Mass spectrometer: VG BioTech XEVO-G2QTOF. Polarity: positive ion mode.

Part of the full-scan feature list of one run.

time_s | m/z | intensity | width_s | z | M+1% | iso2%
280 | 636.304 | 8.9e2 | 4 | - | - | -
280 | 569.353 | 9.2e2 | 2 | - | - | -
280 | 642.291 | 7.3e2 | 0 | - | - | -
280 | 770.322 | 9.4e2 | 4 | 1 | 43 | -
280 | 1338.523 | 6.3e2 | 4 | 1 | 50 | -
280 | 1408.708 | 1.7e3 | 1 | 1 | 71 | 43
280 | 325.114 | 1.5e3 | 4 | - | - | -
280 | 505.213 | 9.6e2 | 1 | - | - | -
280 | 1338.859 | 5.9e2 | 3 | - | - | -
280 | 1392.688 | 5.6e2 | 2 | - | - | -
280 | 461.325 | 7.4e2 | 2 | - | - | -
280 | 1271.607 | 6.4e2 | 1 | - | - | -
280 | 1081.671 | 5.6e2 | 1 | - | - | -
280 | 210.158 | 6.4e2 | 3 | - | - | -
281 | 347.258 | 5.7e2 | 4 | - | - | -
281 | 1394.714 | 5.5e2 | 1 | - | - | -
281 | 767.421 | 1.6e3 | 4 | 1 | 37 | -
281 | 585.346 | 1.5e3 | 3 | - | - | -
281 | 251.180 | 1.3e3 | 3 | - | - | -
281 | 784.421 | 8.7e2 | 1 | - | - | -
281 | 287.234 | 7.7e2 | 1 | - | - | -
281 | 1390.695 | 6.7e2 | 3 | 1 | 62 | -
281 | 193.159 | 6.0e2 | 4 | - | - | -
281 | 213.186 | 5.8e2 | 1 | - | - | -
281 | 317.249 | 5.4e2 | 3 | - | - | -
281 | 553.303 | 1.1e3 | 3 | 1 | 23 | -
281 | 323.258 | 9.0e2 | 3 | - | - | -
281 | 1271.591 | 5.7e2 | 2 | - | - | -
281 | 163.060 | 5.6e2 | 4 | - | - | -
281 | 281.228 | 8.3e2 | 3 | - | - | -
281 | 768.416 | 7.9e2 | 2 | - | - | -
281 | 291.211 | 6.8e2 | 3 | - | - | -
281 | 611.286 | 6.8e2 | 2 | - | - | -
281 | 770.345 | 6.6e2 | 2 | - | - | -
281 | 455.282 | 6.5e2 | 3 | - | - | -
281 | 299.238 | 1.7e3 | 3 | 1 | 22 | -
281 | 621.365 | 1.6e3 | 3 | 1 | 35 | -
281 | 604.357 | 1.1e3 | 3 | - | - | -
281 | 305.249 | 1.1e3 | 3 | - | - | -
281 | 739.349 | 7.1e2 | 2 | - | - | -
